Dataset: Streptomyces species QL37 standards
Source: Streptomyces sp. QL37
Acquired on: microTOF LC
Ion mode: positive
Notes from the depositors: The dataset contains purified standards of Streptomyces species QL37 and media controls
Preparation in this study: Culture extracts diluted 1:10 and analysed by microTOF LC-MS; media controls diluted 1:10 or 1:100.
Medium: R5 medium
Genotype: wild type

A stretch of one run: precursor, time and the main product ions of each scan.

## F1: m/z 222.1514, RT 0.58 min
(194.069) 100
(176.060) 69
(158.050) 39
(140.038) 36
(148.080) 25
(97.987) 12
(139.075) 12
(177.056) 10
(116.000) 9
(195.071) 8
(134.011) 7
(102.083) 6
(212.088) 5
(147.075) 4
(174.037) 4
(152.021) 4
(159.045) 3
(192.052) 3
(165.039) 3
(180.062) 3
(81.961) 3

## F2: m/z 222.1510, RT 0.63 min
(194.070) 100
(176.060) 74
(158.049) 57
(148.082) 36
(140.037) 22
(139.074) 17
(97.988) 11
(124.059) 10
(195.074) 10
(177.060) 7
(212.081) 7
(116.000) 6
(159.053) 5
(192.051) 5
(134.009) 5
(141.045) 4
(118.050) 4
(164.016) 3
(174.048) 3

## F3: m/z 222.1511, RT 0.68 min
(194.070) 100
(176.060) 49
(158.050) 39
(148.080) 38
(139.076) 18
(97.988) 12
(140.036) 12
(212.077) 11
(115.999) 10
(159.051) 9
(118.053) 7
(124.066) 7
(195.069) 6
(174.040) 6
(102.092) 6
(141.040) 6
(130.070) 5
(198.061) 4
(177.057) 4
(110.990) 4
(103.025) 4
(180.058) 3
(126.051) 3

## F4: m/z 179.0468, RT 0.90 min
(137.024) 100
(103.053) 74
(121.062) 61
(91.052) 33
(109.029) 20
(93.066) 17
(107.009) 11
(136.047) 11
(135.090) 7
(106.062) 7
(94.074) 7
(127.036) 7
(158.043) 7
(120.044) 6
(92.047) 5
(133.080) 5
(176.061) 5
(138.027) 5
(160.049) 4
(139.025) 3
(104.070) 3
(122.062) 3
(117.053) 3

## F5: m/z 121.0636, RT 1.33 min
(103.053) 100
(91.050) 94
(104.056) 19
(93.063) 18
(94.034) 17
(102.042) 16
(121.062) 15
(105.040) 6
(92.053) 5

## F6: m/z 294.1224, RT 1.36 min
(121.063) 100
(144.044) 27
(118.064) 19
(161.074) 18
(158.059) 17
(114.092) 13
(116.105) 11
(136.066) 10
(137.046) 10
(122.067) 10
(91.049) 9
(138.088) 7
(159.056) 7
(231.110) 5
(180.102) 5
(93.065) 4
(92.055) 4
(113.089) 4
(115.023) 3
(103.055) 3

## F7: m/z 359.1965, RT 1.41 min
(121.063) 100
(227.139) 38
(323.128) 19
(180.100) 9
(138.091) 8
(122.067) 8
(305.116) 6
(281.115) 5
(308.105) 5
(275.102) 5
(324.134) 4
(276.110) 4
(295.135) 4
(277.122) 4
(179.036) 3
(241.084) 3
(293.110) 3
(251.099) 3

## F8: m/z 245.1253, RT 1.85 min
(154.074) 100
(120.080) 72
(160.113) 26
(103.052) 14
(153.065) 13
(217.133) 10
(172.111) 9
(121.082) 9
(152.058) 9
(187.123) 8
(170.098) 8
(98.057) 8
(91.050) 8
(161.116) 7
(155.077) 7
(112.026) 5
(218.133) 5
(126.073) 5
(148.079) 5
(137.072) 4
(132.081) 4
(228.103) 4
(124.062) 4
(215.118) 4
(104.054) 4
(125.070) 3
(151.050) 3

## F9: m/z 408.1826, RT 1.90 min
(408.182) 100
(406.166) 46
(391.148) 10
(390.167) 10
(388.150) 3
(305.109) 3
(275.101) 3
(392.151) 3
(373.150) 2
(372.164) 2
(332.129) 2
(375.144) 2
(235.094) 2
(287.102) 2
(259.114) 1
(277.121) 1
(314.101) 1
(276.098) 1
(363.121) 1
(374.134) 1

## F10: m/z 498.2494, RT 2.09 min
(100.074) 100
(119.085) 90
(498.248) 82
(159.085) 77
(145.071) 74
(121.065) 68
(143.082) 62
(147.085) 61
(105.069) 61
(273.126) 61
(131.085) 60
(480.232) 59
(231.123) 58
(261.132) 56
(211.106) 56
(462.227) 54
(129.069) 52
(133.071) 50
(265.120) 50
(235.115) 49
(259.127) 49
(289.153) 49
(197.103) 48
(135.076) 45
(237.120) 44
(249.132) 43
(303.121) 42
(313.145) 41

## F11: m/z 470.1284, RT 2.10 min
(235.098) 100
(263.086) 51
(264.089) 37
(191.072) 34
(453.146) 24
(435.132) 22
(367.064) 22
(279.079) 16
(236.103) 13
(434.100) 10
(451.128) 9
(175.073) 8
(339.078) 7
(454.150) 7
(291.101) 7
(436.135) 7
(232.088) 6
(452.144) 6
(237.102) 6
(427.189) 5
(265.093) 5
(351.067) 5
(368.074) 5
(385.111) 5
(411.136) 5
(317.084) 5
(394.172) 4
(214.077) 4

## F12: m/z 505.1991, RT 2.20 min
(354.136) 100
(318.113) 68
(505.200) 54
(336.124) 32
(339.125) 27
(355.138) 26
(337.117) 16
(319.107) 15
(134.057) 13
(279.100) 12
(297.115) 12
(313.118) 11
(239.078) 11
(293.112) 8
(291.110) 7
(352.116) 7
(290.123) 6
(152.078) 6
(254.095) 6
(280.131) 5
(145.099) 5
(379.119) 5
(278.102) 5
(317.080) 5
(340.115) 5
(469.170) 5
(245.114) 5
(366.120) 5

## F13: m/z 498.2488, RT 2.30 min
(319.102) 100
(303.107) 84
(498.248) 72
(147.079) 70
(480.231) 48
(143.079) 48
(121.069) 47
(157.089) 46
(207.113) 43
(462.229) 43
(223.109) 42
(337.113) 39
(316.101) 36
(320.099) 35
(318.122) 34
(203.077) 34
(197.097) 31
(119.086) 31
(91.049) 31
(117.068) 31
(481.237) 30
(175.076) 30
(321.120) 30
(159.082) 30
(304.092) 29
(131.082) 29
(254.120) 28
(360.225) 28

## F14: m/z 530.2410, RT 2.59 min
(245.121) 100
(235.118) 85
(164.072) 73
(119.085) 73
(166.081) 70
(105.071) 67
(183.115) 67
(314.139) 65
(528.248) 64
(238.124) 64
(254.119) 64
(147.080) 63
(247.134) 60
(206.107) 57
(237.122) 57
(338.173) 56
(498.253) 55
(131.085) 54
(208.098) 54
(212.107) 53
(337.114) 51
(230.124) 51
(133.068) 50
(143.087) 50
(211.109) 50
(227.105) 50
(91.053) 49
(192.106) 49

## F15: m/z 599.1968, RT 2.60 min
(349.052) 100
(122.069) 80
(317.086) 70
(599.203) 32
(291.101) 23
(350.064) 23
(307.091) 23
(333.068) 21
(339.107) 21
(261.076) 20
(319.121) 20
(351.072) 18
(262.082) 16
(303.114) 16
(316.105) 16
(121.068) 14
(370.159) 14
(219.056) 13
(318.098) 13
(173.090) 12
(192.111) 12
(242.119) 12
(597.325) 12
(138.063) 12
(147.057) 12
(231.121) 12
(289.107) 12
(546.159) 12

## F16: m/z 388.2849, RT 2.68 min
(372.124) 100
(316.098) 60
(373.127) 20
(353.248) 20
(335.240) 14
(261.079) 13
(329.107) 10
(371.262) 8
(315.089) 6
(354.251) 6
(317.100) 6
(300.106) 5
(286.092) 5
(243.065) 5
(147.115) 4
(374.139) 4
(189.136) 4
(330.109) 4
(370.272) 4
(317.229) 3

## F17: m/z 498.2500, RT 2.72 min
(498.252) 100
(243.070) 96
(480.238) 86
(462.231) 60
(131.082) 43
(218.117) 40
(317.094) 40
(157.095) 40
(291.146) 38
(481.238) 35
(161.063) 34
(119.081) 33
(193.098) 33
(244.128) 33
(169.095) 31
(444.222) 31
(233.123) 31
(183.114) 31
(482.249) 30
(107.078) 30
(225.115) 30
(105.067) 29
(344.191) 29
(133.067) 29
(276.157) 29
(201.098) 28
(254.144) 28
(426.210) 28

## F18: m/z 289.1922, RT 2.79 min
(143.083) 100
(105.069) 83
(121.065) 71
(129.066) 48
(131.085) 46
(213.131) 46
(145.098) 46
(230.155) 43
(91.047) 41
(128.062) 34
(185.118) 24
(142.079) 24
(171.088) 23
(130.075) 20
(172.095) 20
(183.084) 20
(198.107) 20
(159.082) 19
(156.093) 19
(93.063) 18
(144.089) 18
(117.071) 17
(119.088) 17
(157.089) 16
(155.086) 14
(173.101) 14
(158.071) 14
(103.056) 12

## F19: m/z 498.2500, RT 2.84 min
(317.091) 100
(498.248) 67
(480.229) 50
(143.084) 48
(316.099) 48
(131.084) 43
(171.114) 41
(145.096) 40
(195.103) 37
(261.130) 37
(462.226) 37
(235.118) 34
(349.059) 33
(259.125) 33
(213.121) 33
(283.140) 33
(247.120) 32
(273.136) 31
(105.069) 30
(183.112) 30
(119.083) 30
(265.122) 29
(219.109) 28
(169.101) 27
(463.226) 26
(244.129) 26
(416.217) 26
(339.170) 26

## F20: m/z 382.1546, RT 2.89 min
(353.101) 100
(335.092) 59
(250.111) 20
(182.049) 19
(295.067) 18
(311.092) 15
(320.066) 15
(354.107) 14
(193.052) 14
(323.095) 11
(251.108) 10
(219.067) 9
(336.097) 9
(269.088) 9
(194.052) 6
(201.051) 6
(307.103) 6
(292.074) 6
(321.077) 6
(265.082) 5
(296.071) 4
(293.093) 4
(338.104) 4
(164.036) 4
(351.089) 4
(305.077) 4
(211.065) 4
(249.153) 4

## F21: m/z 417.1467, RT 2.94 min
(417.144) 100
(415.122) 27
(373.156) 26
(318.115) 25
(316.098) 18
(291.085) 16
(356.153) 12
(415.249) 11
(317.091) 11
(103.051) 10
(287.097) 10
(303.100) 10
(402.130) 10
(105.065) 9
(198.102) 9
(358.143) 9
(279.090) 8
(293.124) 8
(343.100) 8
(301.100) 8
(321.122) 8
(289.090) 7
(338.091) 7
(372.147) 7
(108.051) 7
(246.961) 7
(319.109) 7
(261.102) 7

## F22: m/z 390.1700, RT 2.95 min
(321.115) 100
(279.103) 85
(303.104) 30
(280.110) 21
(322.117) 19
(293.120) 12
(275.107) 8
(304.108) 7
(306.086) 4
(307.076) 4
(121.068) 4
(261.096) 4
(371.273) 3
(159.115) 3
(291.097) 3
(144.138) 3
(247.106) 3
(281.111) 3

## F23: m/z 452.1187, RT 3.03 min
(435.137) 100
(349.054) 59
(436.131) 46
(350.059) 14
(264.093) 6
(437.125) 6
(351.038) 6
(321.060) 6
(364.121) 4
(267.069) 4
(322.075) 4
(337.258) 4
(438.160) 4
(449.150) 4
(263.078) 4
(317.089) 4
(265.082) 3
(354.267) 3
(404.105) 3
(306.031) 3
(304.105) 3
(291.125) 3
(333.100) 3
(337.126) 3
(450.155) 3
(181.108) 3
(323.114) 3
(372.287) 3

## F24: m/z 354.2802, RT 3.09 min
(235.148) 100
(253.162) 88
(297.184) 77
(317.228) 73
(209.132) 64
(311.095) 64
(227.148) 59
(271.170) 58
(143.083) 52
(285.186) 49
(335.239) 47
(245.154) 43
(225.163) 41
(145.100) 38
(309.087) 35
(335.094) 32
(203.033) 32
(183.117) 31
(169.105) 30
(291.095) 29
(170.110) 28
(196.125) 28
(197.132) 27
(293.099) 27
(318.110) 27
(185.136) 27
(171.117) 26
(298.193) 26

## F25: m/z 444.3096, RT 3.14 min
(317.085) 100
(316.102) 68
(318.080) 26
(98.091) 19
(426.129) 18
(291.106) 18
(131.083) 17
(173.132) 16
(145.100) 14
(119.083) 13
(423.138) 13
(159.119) 12
(105.061) 11
(143.089) 11
(401.180) 11
(422.142) 11
(195.115) 11
(135.081) 9
(155.087) 9
(128.057) 9
(225.146) 9
(157.097) 9
(385.295) 9
(117.070) 9
(130.083) 9
(221.130) 8
(243.149) 8
(209.134) 8

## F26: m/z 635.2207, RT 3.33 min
(355.264) 100
(318.113) 85
(290.120) 61
(356.270) 49
(465.256) 46
(447.245) 45
(319.118) 31
(448.245) 23
(291.120) 19
(466.255) 13
(483.263) 13
(431.278) 12
(429.233) 10
(373.270) 10
(245.151) 8
(338.257) 6
(337.251) 6
(357.273) 5
(411.216) 5
(484.259) 4
(213.165) 4
(227.163) 4
(319.236) 4
(430.232) 4
(199.148) 4
(259.156) 4
(432.272) 4
(275.093) 4

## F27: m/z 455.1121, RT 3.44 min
(436.120) 100
(291.102) 57
(263.089) 25
(437.120) 22
(413.103) 18
(319.098) 11
(438.130) 11
(303.101) 11
(292.107) 10
(392.129) 10
(420.126) 8
(435.158) 8
(317.088) 7
(414.107) 7
(121.065) 6
(309.093) 6
(281.093) 6
(305.125) 6
(442.132) 6
(329.110) 5
(265.076) 5
(276.081) 4
(248.091) 4
(159.117) 4
(282.077) 4
(418.115) 4
(315.096) 4
(133.094) 4

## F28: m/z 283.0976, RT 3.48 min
(225.056) 100
(197.057) 21
(226.054) 13
(223.079) 8
(169.059) 8
(198.062) 7
(199.079) 7
(265.083) 7
(222.064) 7
(267.061) 5
(85.036) 4
(195.080) 4
(184.055) 4
(227.062) 4
(239.064) 4
(214.049) 4
(143.076) 4
(263.134) 3

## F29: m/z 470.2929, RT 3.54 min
(291.104) 100
(279.105) 70
(453.095) 51
(278.105) 45
(303.106) 33
(292.104) 31
(321.117) 29
(293.112) 20
(451.157) 17
(319.098) 16
(407.097) 15
(435.084) 14
(454.099) 12
(131.081) 12
(121.062) 11
(173.132) 11
(213.126) 11
(320.112) 10
(280.103) 10
(143.081) 9
(305.109) 9
(134.058) 9
(145.096) 9
(91.052) 9
(470.298) 9
(304.101) 8
(318.105) 8
(105.070) 7

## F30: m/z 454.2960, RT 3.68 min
(291.101) 100
(305.121) 49
(315.103) 31
(437.103) 31
(292.106) 30
(277.123) 25
(333.115) 22
(306.125) 22
(143.081) 21
(278.125) 20
(334.117) 19
(316.105) 19
(438.104) 18
(423.088) 18
(303.101) 18
(360.132) 18
(319.096) 16
(262.098) 16
(321.108) 15
(341.118) 14
(276.081) 13
(313.128) 13
(105.065) 12
(259.113) 12
(293.115) 12
(318.092) 12
(317.103) 12
(171.112) 10
